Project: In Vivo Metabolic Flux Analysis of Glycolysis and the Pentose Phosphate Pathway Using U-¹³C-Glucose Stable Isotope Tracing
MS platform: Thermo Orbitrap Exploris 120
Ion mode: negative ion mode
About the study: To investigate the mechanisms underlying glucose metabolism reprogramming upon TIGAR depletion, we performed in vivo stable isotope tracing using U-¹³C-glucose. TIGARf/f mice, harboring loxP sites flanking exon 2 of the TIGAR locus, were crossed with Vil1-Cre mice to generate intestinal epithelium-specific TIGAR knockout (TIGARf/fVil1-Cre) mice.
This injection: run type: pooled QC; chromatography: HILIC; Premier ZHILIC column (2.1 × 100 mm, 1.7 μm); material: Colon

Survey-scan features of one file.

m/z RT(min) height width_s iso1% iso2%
274.8721 5.82 4.3e5 4 - -
418.9684 5.82 3.5e5 3 - -
583.1987 5.82 2.5e5 3 - -
323.0285 5.82 2.4e5 3 - -
158.9390 5.82 2.1e5 8 - -
828.9779 5.82 1.9e5 2 - -
544.9355 5.82 1.8e5 3 - -
542.9276 5.82 1.7e5 2 - -
384.9846 5.82 1.4e5 3 - -
652.0906 5.82 1.4e5 2 - -
500.9632 5.82 1.3e5 3 - -
268.9159 5.83 1.3e6 3 11 -
168.9906 5.83 1.3e6 3 - -
766.0527 5.83 1.2e6 2 22 -
319.0437 5.83 1.1e6 3 11 -
788.0346 5.83 3.3e5 2 31 -
804.0072 5.83 1.8e5 2 - -
462.9610 5.83 1.4e5 2 - -
179.8843 5.83 1.2e5 6 - -
85.0294 5.84 7.3e5 2 - -
384.0325 5.84 7.1e5 3 11 -
482.0098 5.84 6.1e5 3 14 -
747.0907 5.84 4.8e5 2 - -
461.9758 5.84 4.6e5 2 - -
457.1006 5.84 3.7e5 3 18 -
400.0065 5.84 3.5e5 3 - -
763.0636 5.84 2.7e5 2 - -
272.8833 5.84 1.9e5 6 - -
497.9844 5.84 1.8e5 2 - -
228.9574 5.84 1.5e5 2 - -
460.0198 5.84 1.4e5 2 - -
150.9801 5.84 1.4e5 2 - -
561.1683 5.84 1.4e5 3 - -
604.0698 5.84 1.3e5 5 - -
554.1359 5.84 1.3e5 2 - -
93.0206 5.84 9.7e5 4 - -
435.1189 5.84 9.3e5 3 20 -
112.0516 5.84 6.1e5 3 - -
189.0516 5.84 5.8e5 3 - -
96.0203 5.84 2.7e5 4 - -
133.0266 5.84 2.0e5 4 - -
440.0284 5.84 1.3e5 2 - -
87.0087 5.85 6.8e5 6 - -
643.0932 5.85 2.7e5 2 - -
203.0673 5.85 2.3e5 3 - -
665.0754 5.85 2.2e5 1 - -
608.0430 5.85 1.3e5 3 - -
545.1174 5.86 3.1e5 3 - -
160.0377 5.86 2.6e5 4 - -
80.0016 5.86 1.9e5 3 - -
144.0315 5.86 1.7e5 4 - -
826.1588 5.86 1.6e5 3 - -
728.1762 5.87 2.7e5 4 - -
133.0076 5.87 1.7e5 6 - -
301.9658 5.87 1.7e5 6 - -
769.1267 5.87 1.3e5 3 - -
387.1172 5.87 1.4e6 3 15 -
132.0302 5.87 5.7e5 2 - -
141.0169 5.87 4.7e5 11 - -
145.0268 5.87 3.0e5 4 - -
146.0346 5.87 1.8e5 4 - -
194.9464 5.87 1.7e5 5 - -
118.0159 5.87 1.7e5 4 - -
423.0299 5.87 1.5e5 8 - -
911.2443 5.87 1.3e5 3 - -
221.0601 5.88 4.1e5 4 8 -
608.2117 5.89 9.6e5 4 20 4
791.2775 5.89 6.9e5 3 24 9
646.1674 5.89 6.9e5 4 22 7
829.2322 5.89 5.6e5 4 26 -
280.0355 5.89 5.5e5 5 - -
88.0403 5.89 3.7e5 41 - -
974.3432 5.89 2.0e5 3 30 -
851.2134 5.89 1.4e5 4 29 -
96.9600 5.90 6.2e5 2 - -
630.1936 5.90 4.0e5 4 22 -
275.0218 5.90 2.5e5 5 - -
813.2598 5.90 2.4e5 3 31 -
744.1428 5.90 2.3e5 4 21 -
146.0458 5.90 2.2e5 5 - -
1012.2978 5.90 2.0e5 3 42 -
154.0622 5.90 1.6e5 5 - -
272.0887 5.90 1.4e5 5 - -
529.1307 5.90 1.3e5 5 - -
172.9579 5.90 1.3e5 6 - -
122.9852 5.90 2.0e5 5 - -
178.0720 5.90 1.7e5 5 - -
545.1044 5.90 1.4e5 3 - -
766.1246 5.90 1.4e5 5 - -
480.1556 5.91 6.6e5 3 24 -
561.0784 5.91 1.4e5 4 - -
668.1456 5.92 1.4e5 5 - -
87.0087 5.93 7.8e5 4 - -
236.9878 5.93 4.9e5 4 - -
203.1037 5.93 4.2e5 3 8 -
112.0121 5.93 3.2e5 15 - -
196.0364 5.93 2.5e5 15 - -
195.0331 5.93 2.0e5 5 - -
130.9986 5.93 1.8e5 3 - -
197.0398 5.93 1.5e5 5 - -
327.0017 5.93 1.4e5 3 - -
200.0564 5.93 1.4e5 2 - -
194.0297 5.93 1.2e5 4 - -
536.0685 5.93 4.7e5 3 19 -
134.8946 5.93 4.3e5 5 - -
485.0736 5.93 1.6e5 3 - -
71.0138 5.94 1.3e6 2 - -
116.9285 5.94 1.2e6 15 - -
280.0262 5.94 3.0e5 3 - -
294.9934 5.94 2.9e5 4 - -
313.0040 5.94 2.8e5 4 - -
744.1275 5.94 1.7e5 2 - -
126.9492 5.94 1.4e5 4 - -
561.0591 5.95 2.2e5 2 - -
353.8989 5.95 1.7e5 2 - -
681.0097 5.95 1.6e5 2 - -
136.8916 5.95 1.4e5 5 - -
175.9369 5.95 1.2e5 4 - -
196.9232 5.96 1.3e6 2 - -
377.9932 5.96 1.3e6 2 - -
216.9093 5.96 1.0e6 2 - -
179.8825 5.96 9.3e5 2 - -
97.9594 5.96 5.6e5 2 - -
176.9169 5.96 3.7e5 2 - -
236.8836 5.96 3.5e5 2 - -
295.8934 5.96 3.5e5 3 17 -
196.9316 5.96 2.6e5 2 - -
232.8833 5.96 2.5e5 2 - -
79.9573 5.96 2.5e5 3 - -
260.8392 5.96 2.2e5 2 - -
195.9268 5.96 2.2e5 2 - -
197.8853 5.96 1.7e5 3 - -
379.9886 5.96 1.6e5 2 - -
117.9286 5.96 1.5e5 14 - -
691.8259 5.96 1.3e5 3 - -
196.8853 5.96 1.3e6 3 - -
93.0206 5.96 1.0e6 4 - -
540.0556 5.96 4.4e5 2 24 -
156.9268 5.96 3.4e5 4 - -
145.0268 5.96 3.4e5 4 - -
252.9147 5.96 3.0e5 4 - -
161.0218 5.96 2.6e5 3 - -
378.9710 5.96 2.4e5 2 - -
118.0159 5.96 1.9e5 3 - -
660.0045 5.96 1.3e5 2 - -
787.0227 5.97 3.1e5 2 - -
199.0012 5.97 2.2e5 3 - -
417.0104 5.97 1.4e5 2 - -
564.0634 5.97 1.3e5 1 - -
358.9475 5.98 1.4e6 2 17 -
519.0520 5.98 6.2e5 2 11 -
231.1349 5.98 4.1e5 3 - -
641.9124 5.98 2.5e5 3 - -
727.0043 5.98 2.2e5 2 - -
872.1197 5.98 2.0e5 1 - -
195.9057 5.98 2.0e5 2 - -
416.9561 5.98 1.4e5 2 - -
236.8929 5.98 1.3e5 2 - -
527.9709 5.99 1.4e6 1 - -
689.0544 5.99 1.2e6 3 22 -
284.9107 5.99 4.1e5 2 - -
118.9985 5.99 3.5e5 3 - -
711.0323 5.99 3.3e5 2 - -
766.0173 5.99 3.3e5 2 - -
243.0179 5.99 1.4e6 3 - -
282.9529 5.99 9.6e5 2 - -
1013.9850 5.99 6.5e5 4 53 -
158.9391 5.99 3.9e5 8 - -
445.0148 5.99 2.8e5 2 - -
298.1294 5.99 1.8e5 8 - -
191.9838 5.99 1.7e5 4 - -
113.0154 5.99 1.6e5 4 - -
603.9559 6.00 1.1e6 4 19 -
71.0138 6.00 8.6e5 7 - -
87.0087 6.00 7.2e5 7 - -
534.4482 6.00 6.0e5 2 - -
561.9082 6.00 5.5e5 4 - -
262.9629 6.00 5.0e5 3 - -
209.0302 6.00 4.3e5 8 - -
523.9893 6.00 3.7e5 4 - -
147.0299 6.00 3.3e5 54 - -
226.9417 6.00 2.9e5 3 - -
533.9480 6.00 2.6e5 2 53 -
116.0255 6.00 2.0e5 4 - -
332.0305 6.00 1.8e5 2 - -
158.9265 6.00 1.8e5 3 - -
100.9880 6.00 1.8e5 8 - -
93.0206 6.01 1.4e6 2 - -
547.9446 6.01 1.3e6 2 17 -
235.9735 6.01 8.6e5 4 - -
322.9937 6.01 7.3e5 2 - -
329.0279 6.01 6.8e5 2 - -
112.0516 6.01 6.1e5 14 - -
244.9522 6.01 5.6e5 2 - -
126.4986 6.01 5.3e5 3 - -
166.9750 6.01 5.0e5 2 - -
80.0016 6.01 4.4e5 3 - -
583.9658 6.01 4.4e5 2 - -
96.0203 6.01 4.3e5 3 - -
280.9493 6.01 3.9e5 3 - -
422.0877 6.01 3.8e5 2 - -
482.9391 6.01 3.7e5 3 - -
652.0457 6.01 3.5e5 2 - -
146.0346 6.01 3.0e5 5 - -
158.9224 6.01 3.0e5 2 - -
346.0554 6.01 2.8e5 6 - -
427.8514 6.01 2.4e5 3 - -
1042.9416 6.01 2.4e5 4 - -
569.8935 6.01 2.3e5 2 - -
665.0668 6.01 2.2e5 3 - -
271.4638 6.01 2.1e5 3 - -
309.1738 6.01 1.8e5 3 - -
126.4954 6.01 1.7e5 3 - -
108.0315 6.01 1.7e5 3 - -
160.0264 6.01 1.4e5 3 - -
101.0607 6.01 1.3e5 7 - -
159.0425 6.01 1.3e5 4 - -
410.9140 6.01 1.4e6 2 21 12
524.9618 6.01 1.2e6 4 12 -
789.4450 6.01 7.6e5 3 52 -
607.9247 6.01 6.6e5 3 30 -
408.0111 6.01 6.0e5 3 - -
146.0459 6.01 5.2e5 2 - -
545.4325 6.01 4.1e5 4 28 -
302.0517 6.01 3.9e5 3 - -
525.4620 6.01 3.6e5 3 41 -
265.1478 6.01 3.6e5 6 - -
605.9133 6.01 3.2e5 3 59 -
466.0016 6.01 3.2e5 3 - -
133.0268 6.01 2.6e5 3 - -
121.0156 6.01 2.5e5 6 - -
117.0207 6.01 2.3e5 3 - -
293.1777 6.01 2.2e5 3 - -
240.0512 6.01 2.2e5 3 - -
119.0237 6.01 2.1e5 4 - -
109.0156 6.01 2.1e5 5 - -
130.0873 6.01 1.8e5 67 - -
174.9924 6.01 1.6e5 3 - -
482.9603 6.01 1.6e5 5 - -
114.0560 6.01 1.5e5 7 - -
102.0560 6.01 1.4e5 3 - -
447.9910 6.01 1.3e5 3 - -
264.4739 6.02 7.2e5 4 - -
528.4603 6.02 4.8e5 4 48 -
203.0739 6.02 4.3e5 2 - -
798.9301 6.02 3.8e5 4 69 -
160.0377 6.02 3.5e5 5 - -
161.0217 6.02 3.4e5 4 - -
118.0159 6.02 3.3e5 4 - -
135.0425 6.02 3.2e5 3 - -
84.9906 6.02 3.2e5 4 - -
144.0315 6.02 2.7e5 6 - -
298.0237 6.02 1.6e5 5 - -
809.9178 6.02 1.6e5 3 - -
797.4330 6.02 1.4e5 4 - -
336.0611 6.02 1.3e5 3 - -
145.0268 6.03 4.3e5 5 - -
104.0128 6.03 2.6e5 3 - -
195.0331 6.03 2.3e5 15 - -
250.9757 6.03 1.9e5 3 - -
1043.4434 6.03 1.9e5 4 - -
417.0156 6.03 1.7e5 3 - -
320.0624 6.03 1.7e5 4 - -
147.0188 6.03 1.3e5 3 - -
535.9490 6.04 6.4e5 5 54 -
792.4455 6.04 4.1e5 3 60 -
1045.9424 6.04 2.4e5 3 - -
538.9513 6.04 1.9e5 3 - -
1046.4421 6.04 1.3e5 2 - -
800.4330 6.04 4.3e5 3 61 -
549.9403 6.04 1.9e5 6 - -
543.9439 6.05 8.3e5 7 12 -
625.9357 6.05 5.6e5 4 31 17
711.0256 6.05 2.9e5 5 - -
254.9816 6.05 2.8e5 3 - -
609.9608 6.05 2.7e5 7 - -
546.9366 6.05 2.0e5 4 - -
565.9259 6.05 1.6e5 10 - -
811.4246 6.05 1.4e5 2 - -
808.4209 6.05 1.3e5 4 - -
252.9148 6.05 1.3e5 3 - -
196.8948 6.06 1.3e6 4 - -
274.8721 6.06 3.5e5 4 - -
727.0057 6.06 1.4e5 3 - -
407.0528 6.06 2.9e5 2 - -
766.0174 6.06 1.9e5 3 - -
197.8949 6.06 1.5e5 4 - -
647.9171 6.06 1.5e5 5 - -
770.0301 6.06 1.3e5 4 - -
787.9940 6.07 6.1e5 3 27 9
178.8842 6.07 4.7e5 4 - -
436.9248 6.07 3.6e5 2 - -
579.0186 6.07 2.7e5 2 - -
561.0076 6.07 2.7e5 2 - -
393.4899 6.07 2.6e5 3 - -
809.9730 6.07 1.8e5 2 - -
322.9268 6.07 1.7e5 3 - -
825.9496 6.07 1.5e5 3 - -
398.9562 6.07 1.5e5 2 - -
445.0151 6.08 1.4e6 2 13 4
336.9998 6.08 7.1e5 3 10 -
195.9057 6.08 6.0e5 10 - -
318.9890 6.08 5.1e5 3 10 -
541.0345 6.08 2.9e5 2 - -
196.0363 6.08 2.7e5 17 - -
501.0891 6.08 2.3e5 2 - -
341.0253 6.08 2.3e5 3 - -
176.8952 6.08 2.0e5 10 - -
803.9719 6.08 1.8e5 3 - -
313.0039 6.08 1.6e5 5 - -
216.8536 6.08 1.4e5 9 - -
557.0083 6.08 1.3e5 2 - -
241.0594 6.09 1.2e6 4 8 17
318.0937 6.09 2.2e5 3 - -
378.9821 6.09 2.0e5 3 - -
468.9612 6.09 1.3e5 2 - -
96.9601 6.09 1.3e6 4 - -
284.9108 6.09 1.1e6 4 14 -
402.0805 6.09 3.2e5 2 - -
161.0217 6.09 2.2e5 4 - -
263.0413 6.09 2.1e5 4 - -
146.0346 6.09 1.9e5 2 - -
192.9112 6.09 1.9e5 11 - -
118.0159 6.09 1.8e5 3 - -
400.0487 6.09 1.8e5 3 - -
314.9651 6.09 1.4e5 9 - -
96.9696 6.10 1.3e6 2 - -
78.9590 6.10 1.3e6 9 - -
226.9418 6.10 8.2e5 4 - -
128.0353 6.10 3.6e5 6 - -
480.0928 6.10 3.5e5 4 16 -
197.0398 6.10 1.9e5 17 - -
244.9524 6.10 1.7e5 4 - -
370.9786 6.10 1.6e5 4 - -
146.0459 6.11 3.1e5 3 - -
257.0778 6.11 2.6e5 3 - -
304.0784 6.11 2.0e5 3 - -
297.0703 6.11 1.5e5 2 - -
196.9034 6.11 1.4e5 10 - -
621.0372 6.12 6.8e5 4 18 6
236.9877 6.12 5.0e5 9 - -
303.0832 6.12 2.1e5 4 - -
272.8832 6.12 3.6e5 10 - -
417.0242 6.12 2.5e5 3 25 -
236.9529 6.12 1.4e5 11 - -
306.0055 6.12 1.4e5 2 - -
93.0206 6.13 9.1e5 4 - -
87.0087 6.13 9.0e5 5 - -
117.9287 6.13 2.9e5 22 - -
145.0267 6.13 2.7e5 4 - -
154.9750 6.13 2.0e5 3 - -
80.0016 6.13 1.8e5 4 - -
126.9493 6.13 1.4e5 11 - -
336.0159 6.14 7.6e5 3 8 -
85.0294 6.14 5.4e5 8 - -
160.0376 6.14 2.4e5 4 - -
135.0424 6.14 2.3e5 4 - -
475.0605 6.14 2.1e5 3 22 -
227.0674 6.14 1.9e5 3 - -
136.8916 6.14 1.9e5 19 - -
144.0315 6.14 1.5e5 4 - -
357.9979 6.14 1.3e5 2 - -
260.1251 6.14 1.3e5 4 - -
388.9928 6.15 1.0e6 2 18 -
112.0121 6.15 5.7e5 6 - -
168.0302 6.15 5.2e5 3 - -
132.0302 6.15 3.3e5 4 - -
155.0461 6.15 2.2e5 3 - -
311.0496 6.15 1.9e5 3 - -
96.0091 6.15 1.4e5 3 - -
285.0727 6.15 3.5e5 3 11 -
254.9910 6.15 2.6e5 3 - -
89.0244 6.16 6.6e5 3 - -
423.9926 6.16 4.2e5 3 11 -
439.9667 6.16 2.2e5 3 - -
229.0465 6.17 9.1e5 3 11 -
134.8946 6.17 6.0e5 23 - -
247.0571 6.17 3.8e5 3 - -
650.1549 6.17 2.0e5 3 26 -
174.9469 6.17 1.4e5 11 - -
318.0940 6.18 1.5e5 4 - -
113.0356 6.18 1.3e5 3 - -
71.0138 6.19 6.5e5 5 - -
386.0331 6.19 5.1e5 3 - -
420.0910 6.19 1.4e5 2 - -
129.0193 6.20 9.5e5 11 - -
243.0621 6.20 1.6e5 4 - -
88.9880 6.20 1.3e5 9 - -
87.0087 6.21 1.5e6 3 - -
261.0727 6.22 9.0e5 3 12 -
388.0649 6.22 9.0e5 3 14 -
89.0244 6.22 6.3e5 10 - -
78.9591 6.22 6.1e5 3 - -
275.0884 6.22 1.9e5 3 - -
111.0197 6.22 1.7e5 2 - -
410.0469 6.22 1.4e5 3 - -
111.0137 6.22 1.3e5 17 - -
112.0516 6.22 4.7e5 2 - -
82.4526 6.22 3.3e5 2 - -
191.0311 6.22 2.8e5 23 - -
